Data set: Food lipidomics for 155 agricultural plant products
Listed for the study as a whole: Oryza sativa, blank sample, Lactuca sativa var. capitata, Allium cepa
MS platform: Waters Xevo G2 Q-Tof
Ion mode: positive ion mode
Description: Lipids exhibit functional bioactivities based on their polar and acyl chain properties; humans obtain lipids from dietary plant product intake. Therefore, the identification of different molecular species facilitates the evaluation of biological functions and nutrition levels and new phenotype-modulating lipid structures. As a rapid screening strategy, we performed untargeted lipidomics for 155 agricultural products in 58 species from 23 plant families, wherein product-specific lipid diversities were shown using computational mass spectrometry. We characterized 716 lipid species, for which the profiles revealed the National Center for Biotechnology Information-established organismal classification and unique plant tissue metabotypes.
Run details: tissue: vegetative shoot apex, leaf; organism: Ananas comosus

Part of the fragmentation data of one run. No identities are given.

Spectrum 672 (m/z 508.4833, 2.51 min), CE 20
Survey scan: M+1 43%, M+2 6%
125.096 (95)
126.104 (48)
127.087 (200)
182.154 (592)
183.162 (56)
184.173 (999)
185.175 (57)
254.255 (56)
284.269 (47)
308.294 (117)
365.353 (73)
491.457 (48)
492.479 (72)
508.490 (733)

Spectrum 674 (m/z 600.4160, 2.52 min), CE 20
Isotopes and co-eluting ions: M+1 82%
107.078 (917)
121.098 (552)
133.103 (999)
143.087 (659)
157.103 (637)
159.116 (499)
161.093 (752)
167.108 (529)
171.115 (729)
183.118 (582)
211.144 (761)
219.121 (590)
233.154 (670)
311.297 (526)

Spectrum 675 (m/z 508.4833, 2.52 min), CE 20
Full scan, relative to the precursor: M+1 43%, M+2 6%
125.102 (52)
127.115 (61)
170.151 (29)
182.156 (303)
183.173 (27)
184.143 (39)
184.171 (960)
185.172 (172)
237.235 (66)
255.245 (40)
294.308 (38)
382.382 (32)
383.399 (33)
508.482 (999)

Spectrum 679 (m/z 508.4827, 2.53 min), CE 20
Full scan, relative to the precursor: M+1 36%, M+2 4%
112.118 (32)
125.097 (39)
127.114 (109)
182.155 (265)
183.143 (79)
183.159 (39)
184.171 (838)
185.168 (43)
308.289 (37)
308.299 (64)
462.258 (29)
491.438 (77)
493.477 (30)
508.479 (999)

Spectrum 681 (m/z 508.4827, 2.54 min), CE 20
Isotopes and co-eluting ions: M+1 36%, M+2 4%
107.084 (46)
125.100 (111)
127.114 (77)
156.142 (86)
182.153 (201)
182.163 (184)
184.147 (48)
184.171 (897)
185.175 (114)
237.217 (63)
240.232 (43)
255.266 (55)
493.482 (47)
508.480 (999)

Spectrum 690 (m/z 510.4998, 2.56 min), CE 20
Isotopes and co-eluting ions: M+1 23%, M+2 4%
156.140 (27)
184.170 (999)
185.166 (54)
185.178 (79)
229.030 (27)
255.237 (49)
257.907 (52)
310.313 (68)
341.706 (21)
367.359 (44)
492.477 (82)
493.508 (37)
506.692 (41)
510.496 (760)

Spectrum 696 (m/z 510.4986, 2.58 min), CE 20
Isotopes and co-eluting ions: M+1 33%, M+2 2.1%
109.100 (41)
111.046 (16)
127.113 (36)
130.138 (20)
184.155 (151)
184.169 (999)
185.159 (16)
185.171 (49)
185.182 (30)
283.279 (16)
310.318 (32)
311.290 (47)
361.065 (18)
492.478 (90)

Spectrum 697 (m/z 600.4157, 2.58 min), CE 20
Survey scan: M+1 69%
107.087 (868)
119.086 (523)
133.098 (693)
157.100 (999)
159.110 (849)
167.110 (569)
171.116 (821)
173.133 (526)
183.124 (515)
185.134 (513)
221.157 (601)
255.176 (746)
280.208 (628)
303.198 (709)

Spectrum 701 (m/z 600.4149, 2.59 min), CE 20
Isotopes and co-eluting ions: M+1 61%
107.086 (926)
121.104 (999)
123.079 (925)
123.113 (708)
135.084 (567)
145.098 (579)
157.102 (664)
171.123 (493)
173.132 (930)
185.121 (540)
197.134 (541)
221.160 (651)
255.172 (730)
303.198 (495)

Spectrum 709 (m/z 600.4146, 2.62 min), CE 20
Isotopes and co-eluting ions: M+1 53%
107.087 (750)
145.099 (539)
171.120 (598)
182.111 (773)
183.116 (702)
184.102 (450)
208.129 (575)
221.136 (999)
221.154 (479)
241.175 (620)
303.211 (498)
352.237 (498)
365.251 (442)
503.349 (494)

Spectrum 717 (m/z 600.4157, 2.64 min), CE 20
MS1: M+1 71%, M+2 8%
109.057 (411)
167.107 (493)
171.118 (421)
175.107 (427)
200.144 (848)
203.149 (398)
210.140 (731)
220.125 (568)
221.137 (479)
221.153 (999)
263.142 (367)
279.171 (383)
297.212 (759)
365.269 (433)

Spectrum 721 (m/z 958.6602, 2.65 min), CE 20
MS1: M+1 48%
133.088 (79)
177.107 (42)
308.034 (56)
311.295 (999)
312.286 (141)
312.300 (109)
355.315 (24)
377.214 (31)
941.632 (93)
942.613 (36)
943.655 (27)
945.175 (48)
956.064 (44)
958.660 (336)

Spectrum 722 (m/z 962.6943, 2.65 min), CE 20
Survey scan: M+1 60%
117.096 (21)
133.081 (181)
133.091 (103)
177.113 (93)
221.129 (29)
311.294 (999)
312.297 (257)
313.293 (44)
443.375 (31)
466.345 (20)
943.648 (19)
945.651 (50)
946.699 (66)
962.695 (461)

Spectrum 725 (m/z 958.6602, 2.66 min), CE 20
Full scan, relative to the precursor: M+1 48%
133.079 (197)
133.089 (32)
177.111 (57)
177.124 (24)
243.124 (29)
311.292 (999)
312.301 (311)
355.319 (36)
399.346 (34)
680.120 (35)
716.709 (34)
941.638 (98)
942.649 (28)
958.665 (344)

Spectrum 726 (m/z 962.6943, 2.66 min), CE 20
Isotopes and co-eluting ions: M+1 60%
133.091 (67)
177.119 (44)
311.296 (999)
312.296 (212)
312.778 (26)
313.275 (35)
313.385 (57)
356.336 (52)
400.346 (26)
532.411 (29)
945.678 (50)
946.700 (74)
947.673 (29)
962.687 (603)

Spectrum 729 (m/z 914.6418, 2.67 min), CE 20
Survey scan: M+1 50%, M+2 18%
111.045 (100)
133.091 (63)
177.106 (17)
177.113 (24)
311.292 (999)
312.305 (133)
525.298 (20)
616.440 (27)
897.599 (39)
897.633 (52)
898.618 (21)
898.657 (20)
899.614 (37)
914.635 (329)

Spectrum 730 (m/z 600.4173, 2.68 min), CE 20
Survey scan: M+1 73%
119.087 (453)
157.104 (596)
159.122 (290)
161.098 (232)
165.089 (515)
169.097 (743)
171.122 (263)
185.140 (229)
221.154 (999)
253.162 (280)
286.191 (298)
303.177 (295)
337.223 (298)
420.291 (217)

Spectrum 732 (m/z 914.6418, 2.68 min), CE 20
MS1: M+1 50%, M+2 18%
133.085 (45)
133.096 (19)
155.068 (29)
222.144 (18)
243.132 (19)
311.278 (318)
311.296 (999)
312.299 (340)
455.255 (17)
897.613 (219)
897.661 (27)
898.577 (17)
898.629 (24)
914.640 (332)

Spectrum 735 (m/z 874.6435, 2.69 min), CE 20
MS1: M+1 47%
133.087 (102)
134.090 (21)
177.113 (27)
311.294 (999)
312.297 (203)
313.299 (33)
356.321 (20)
653.818 (34)
857.619 (106)
858.610 (55)
858.639 (18)
859.635 (18)
860.117 (19)
874.636 (307)

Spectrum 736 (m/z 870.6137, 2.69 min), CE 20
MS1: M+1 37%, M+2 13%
111.047 (13)
133.082 (44)
143.068 (17)
177.113 (22)
217.123 (16)
311.292 (999)
312.284 (141)
312.298 (187)
543.274 (15)
646.483 (14)
853.603 (164)
854.595 (12)
855.608 (14)
870.609 (223)

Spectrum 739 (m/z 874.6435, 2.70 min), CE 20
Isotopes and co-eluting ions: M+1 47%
133.085 (153)
177.111 (38)
178.119 (11)
219.127 (14)
309.197 (12)
311.250 (29)
311.294 (999)
312.288 (102)
312.300 (189)
313.294 (37)
443.381 (16)
857.616 (22)
857.653 (11)
858.613 (56)

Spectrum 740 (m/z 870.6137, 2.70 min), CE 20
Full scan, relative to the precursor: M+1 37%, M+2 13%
133.086 (30)
177.115 (18)
243.124 (14)
261.134 (53)
311.295 (999)
312.288 (136)
312.306 (144)
313.298 (45)
507.272 (15)
853.577 (212)
853.651 (14)
854.556 (50)
854.607 (36)
870.618 (158)

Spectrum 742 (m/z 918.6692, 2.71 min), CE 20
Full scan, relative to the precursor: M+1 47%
133.081 (45)
133.089 (157)
175.105 (39)
245.133 (30)
311.295 (999)
312.293 (190)
355.300 (31)
619.460 (32)
901.617 (210)
901.661 (135)
902.564 (31)
902.659 (111)
902.685 (32)
918.671 (350)

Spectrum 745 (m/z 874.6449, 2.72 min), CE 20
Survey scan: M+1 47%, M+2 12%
117.094 (19)
131.076 (16)
133.087 (73)
309.191 (17)
311.251 (18)
311.297 (999)
312.296 (209)
313.294 (32)
313.316 (26)
355.328 (17)
857.625 (69)
858.658 (13)
859.663 (32)
874.646 (364)

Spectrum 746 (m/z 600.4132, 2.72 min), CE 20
107.083 (893)
119.085 (322)
121.101 (384)
131.093 (309)
133.090 (728)
157.092 (391)
165.089 (292)
197.136 (369)
207.148 (394)
211.157 (344)
215.183 (357)
221.157 (999)
225.128 (325)
352.238 (480)

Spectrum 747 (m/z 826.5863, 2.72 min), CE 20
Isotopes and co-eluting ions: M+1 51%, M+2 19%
129.058 (25)
133.083 (35)
155.070 (28)
177.111 (16)
261.139 (28)
287.160 (17)
311.293 (999)
312.297 (250)
809.540 (52)
809.579 (166)
810.561 (63)
810.597 (21)
811.571 (28)
826.582 (139)

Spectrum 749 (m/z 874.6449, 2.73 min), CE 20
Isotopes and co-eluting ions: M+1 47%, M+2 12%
133.085 (59)
177.117 (22)
184.069 (47)
221.142 (23)
311.249 (24)
311.293 (999)
312.285 (32)
312.299 (97)
313.289 (22)
443.373 (42)
756.318 (46)
857.631 (63)
858.601 (46)
874.638 (362)

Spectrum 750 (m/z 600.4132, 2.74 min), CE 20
119.088 (602)
131.087 (598)
133.101 (395)
147.120 (507)
159.114 (516)
165.090 (555)
171.116 (585)
181.123 (365)
203.140 (395)
221.152 (999)
227.134 (350)
255.175 (624)
339.210 (558)
460.312 (368)

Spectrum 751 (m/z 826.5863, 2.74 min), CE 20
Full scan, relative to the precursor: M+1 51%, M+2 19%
105.065 (20)
134.093 (19)
155.070 (41)
156.069 (23)
195.124 (23)
243.114 (73)
311.210 (18)
311.290 (999)
312.291 (180)
312.307 (60)
349.190 (19)
809.564 (100)
810.563 (35)
826.587 (92)

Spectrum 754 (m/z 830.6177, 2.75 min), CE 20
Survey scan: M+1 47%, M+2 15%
133.087 (96)
177.111 (11)
311.295 (999)
312.295 (223)
313.293 (30)
313.303 (56)
353.225 (20)
355.349 (10)
443.356 (11)
552.272 (30)
813.592 (53)
814.575 (17)
830.620 (253)

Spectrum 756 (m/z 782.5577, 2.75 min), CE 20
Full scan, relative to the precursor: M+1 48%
111.044 (23)
177.108 (14)
177.123 (12)
309.285 (15)
311.259 (14)
311.290 (999)
312.284 (147)
312.301 (159)
313.292 (115)
314.247 (16)
677.447 (19)
765.526 (126)
766.540 (15)
782.555 (123)

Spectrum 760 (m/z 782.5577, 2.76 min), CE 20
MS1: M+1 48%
111.043 (20)
149.084 (20)
156.072 (21)
310.073 (29)
311.253 (26)
311.294 (999)
312.294 (164)
313.306 (16)
320.081 (18)
331.197 (20)
506.371 (34)
765.500 (50)
765.541 (51)
766.544 (61)

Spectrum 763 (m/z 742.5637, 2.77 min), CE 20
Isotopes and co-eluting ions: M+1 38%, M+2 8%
114.064 (12)
133.087 (63)
135.116 (14)
177.106 (19)
311.292 (999)
312.291 (119)
312.310 (51)
313.288 (12)
313.303 (24)
355.317 (18)
383.360 (30)
725.545 (33)
742.565 (139)

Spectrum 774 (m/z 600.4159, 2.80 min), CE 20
145.100 (307)
147.085 (268)
159.115 (194)
165.077 (157)
165.090 (434)
171.116 (154)
203.147 (217)
221.154 (999)
222.168 (194)
234.159 (187)
299.194 (199)
324.191 (159)
520.348 (231)
520.370 (147)

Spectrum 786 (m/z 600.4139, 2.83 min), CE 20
121.105 (144)
133.096 (163)
135.120 (154)
145.103 (211)
147.084 (138)
153.101 (191)
211.139 (190)
221.154 (999)
252.194 (220)
300.184 (381)
322.220 (138)
520.360 (310)
521.363 (206)
600.417 (550)

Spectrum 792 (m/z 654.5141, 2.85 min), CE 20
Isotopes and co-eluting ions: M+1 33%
121.099 (10)
133.092 (32)
177.105 (12)
311.293 (999)
312.296 (221)
313.285 (22)
313.300 (26)
371.230 (43)
637.468 (18)
637.492 (30)
637.518 (12)
654.514 (49)

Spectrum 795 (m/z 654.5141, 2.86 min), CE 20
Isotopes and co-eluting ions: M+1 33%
133.081 (20)
133.091 (18)
177.102 (17)
311.257 (23)
311.295 (999)
312.297 (205)
313.293 (15)
313.310 (20)
371.239 (18)
637.491 (45)
638.507 (23)
639.396 (14)
641.799 (22)
654.507 (30)

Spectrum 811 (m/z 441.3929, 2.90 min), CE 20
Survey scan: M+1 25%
101.060 (303)
109.103 (999)
121.106 (288)
135.118 (681)
145.111 (393)
147.046 (288)
150.127 (500)
153.122 (408)
329.242 (303)
423.387 (272)
423.403 (530)
424.295 (424)

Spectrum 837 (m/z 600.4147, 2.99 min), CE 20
109.108 (513)
133.100 (341)
160.086 (378)
165.097 (842)
175.103 (502)
197.129 (348)
201.125 (412)
203.143 (404)
221.150 (999)
221.159 (935)
265.198 (337)
352.247 (421)
440.286 (348)
520.344 (423)

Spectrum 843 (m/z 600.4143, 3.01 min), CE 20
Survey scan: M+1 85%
109.101 (265)
145.104 (290)
157.108 (333)
159.109 (336)
159.121 (362)
165.088 (257)
173.131 (675)
191.096 (524)
196.113 (999)
207.098 (336)
212.155 (448)
221.161 (435)
301.207 (309)
600.414 (257)

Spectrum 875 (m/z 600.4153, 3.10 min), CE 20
121.096 (289)
121.104 (436)
133.095 (425)
157.099 (367)
165.096 (285)
171.092 (314)
181.127 (406)
203.141 (292)
221.147 (999)
221.156 (971)
287.204 (270)
312.199 (327)
440.293 (447)
520.353 (288)

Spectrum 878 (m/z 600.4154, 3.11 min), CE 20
107.089 (133)
145.106 (322)
157.103 (137)
160.126 (432)
161.099 (213)
165.091 (643)
177.042 (155)
181.126 (189)
203.144 (192)
221.153 (999)
222.155 (155)
274.195 (164)
440.297 (174)
520.366 (138)

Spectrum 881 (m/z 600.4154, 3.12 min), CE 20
105.069 (192)
133.104 (229)
135.084 (157)
145.105 (149)
157.097 (178)
159.118 (373)
165.091 (423)
171.119 (157)
185.125 (225)
221.152 (999)
250.158 (395)
325.241 (281)
352.234 (183)
520.355 (315)

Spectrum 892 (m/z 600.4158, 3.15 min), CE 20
121.104 (152)
145.097 (290)
157.103 (169)
165.091 (501)
175.880 (128)
181.121 (135)
190.133 (399)
201.126 (159)
221.154 (999)
299.192 (131)
352.235 (157)
427.283 (132)
440.285 (175)
520.348 (141)

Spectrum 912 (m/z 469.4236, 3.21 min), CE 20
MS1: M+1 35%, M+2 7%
109.100 (637)
111.118 (513)
114.100 (989)
123.120 (502)
125.134 (470)
135.114 (999)
137.131 (384)
149.127 (661)
261.240 (406)
359.366 (961)
370.114 (482)
377.376 (555)
451.405 (925)
452.426 (502)

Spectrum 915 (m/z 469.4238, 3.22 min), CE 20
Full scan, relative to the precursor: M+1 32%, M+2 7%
101.063 (896)
107.084 (178)
109.100 (149)
111.120 (267)
121.108 (120)
124.877 (247)
135.116 (238)
139.110 (226)
149.131 (136)
181.161 (125)
199.243 (213)
377.382 (249)
451.398 (160)
469.431 (999)

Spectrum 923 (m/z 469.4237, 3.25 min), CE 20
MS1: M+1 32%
107.090 (198)
109.099 (481)
111.117 (152)
121.100 (999)
135.119 (210)
167.136 (381)
167.143 (207)
181.108 (927)
181.156 (206)
263.281 (167)
335.322 (159)
359.371 (203)
377.365 (290)
451.418 (214)

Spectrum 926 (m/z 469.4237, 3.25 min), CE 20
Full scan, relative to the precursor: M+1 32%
107.091 (141)
109.104 (183)
121.098 (135)
126.108 (137)
135.116 (137)
139.107 (146)
139.116 (137)
223.201 (187)
293.284 (137)
359.379 (120)
377.374 (263)
451.406 (194)
451.426 (156)
469.429 (999)

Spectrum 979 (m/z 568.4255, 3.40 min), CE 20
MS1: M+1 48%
111.118 (999)
119.080 (690)
145.094 (678)
145.102 (689)
157.098 (692)
159.115 (855)
183.112 (595)
186.133 (999)
209.130 (615)
223.147 (590)
251.178 (666)
317.238 (968)
338.257 (607)
568.432 (593)

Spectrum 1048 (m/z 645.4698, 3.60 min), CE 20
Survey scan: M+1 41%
145.031 (126)
146.033 (28)
149.064 (12)
177.056 (999)
178.058 (94)
178.067 (41)
195.065 (15)
645.469 (183)

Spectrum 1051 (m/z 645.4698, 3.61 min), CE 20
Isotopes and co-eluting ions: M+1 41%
145.030 (152)
146.038 (13)
177.056 (999)
177.109 (16)
178.060 (100)
179.065 (19)
195.068 (13)
451.437 (11)
645.470 (153)

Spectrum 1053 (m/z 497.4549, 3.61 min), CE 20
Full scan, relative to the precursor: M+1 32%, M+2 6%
101.099 (142)
111.125 (246)
121.098 (180)
123.120 (189)
125.106 (128)
149.143 (194)
150.146 (142)
153.138 (170)
155.176 (128)
177.158 (142)
191.176 (128)
223.208 (123)
479.454 (260)
497.449 (999)

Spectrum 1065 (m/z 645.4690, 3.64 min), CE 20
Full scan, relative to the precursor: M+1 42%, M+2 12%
117.032 (12)
124.124 (12)
145.030 (208)
149.064 (11)
177.055 (999)
178.056 (148)
179.057 (11)
283.255 (11)
283.271 (11)
469.443 (12)
583.445 (17)

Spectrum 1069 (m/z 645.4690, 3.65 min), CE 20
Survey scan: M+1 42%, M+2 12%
145.029 (255)
163.152 (11)
177.056 (999)
178.055 (34)
178.063 (37)
195.054 (48)
212.159 (10)
238.789 (22)
251.083 (11)
285.274 (12)
469.424 (13)
470.894 (11)

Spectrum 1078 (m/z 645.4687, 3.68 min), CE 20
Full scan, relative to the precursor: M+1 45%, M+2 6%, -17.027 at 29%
121.104 (17)
123.113 (15)
137.136 (14)
145.033 (28)
146.033 (34)
177.055 (999)
178.064 (77)
213.176 (34)
283.260 (19)
283.280 (32)
311.273 (14)
377.356 (13)
610.543 (18)
645.470 (102)

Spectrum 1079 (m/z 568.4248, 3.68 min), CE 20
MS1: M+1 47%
119.088 (747)
121.100 (344)
131.093 (538)
133.097 (307)
145.102 (935)
146.104 (999)
157.104 (732)
159.115 (473)
181.095 (582)
182.116 (420)
187.146 (335)
197.125 (636)
338.261 (456)
568.418 (424)

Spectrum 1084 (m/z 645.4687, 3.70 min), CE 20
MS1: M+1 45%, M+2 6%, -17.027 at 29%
135.092 (54)
145.026 (53)
162.139 (35)
177.055 (999)
177.066 (258)
178.050 (82)
178.060 (250)
180.227 (75)
268.225 (32)
283.249 (40)
329.720 (91)
403.458 (42)
610.518 (40)
645.477 (74)

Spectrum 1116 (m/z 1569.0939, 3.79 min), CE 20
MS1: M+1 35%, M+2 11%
259.206 (45)
261.224 (46)
333.246 (65)
335.258 (391)
336.261 (114)
337.274 (110)
595.472 (149)
596.482 (75)
613.483 (999)
614.485 (557)
615.490 (153)
792.560 (799)
793.566 (510)
794.564 (140)

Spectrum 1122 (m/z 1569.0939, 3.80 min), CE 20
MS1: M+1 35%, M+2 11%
333.244 (57)
335.249 (173)
335.263 (323)
336.262 (100)
337.273 (116)
595.458 (126)
595.481 (100)
596.471 (69)
613.481 (999)
614.483 (587)
615.498 (71)
792.556 (677)
793.560 (473)
794.570 (132)

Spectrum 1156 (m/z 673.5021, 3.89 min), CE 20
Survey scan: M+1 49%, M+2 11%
109.106 (10)
145.030 (137)
177.029 (11)
177.055 (999)
178.053 (98)
178.063 (65)
283.265 (12)
311.307 (10)
673.499 (170)
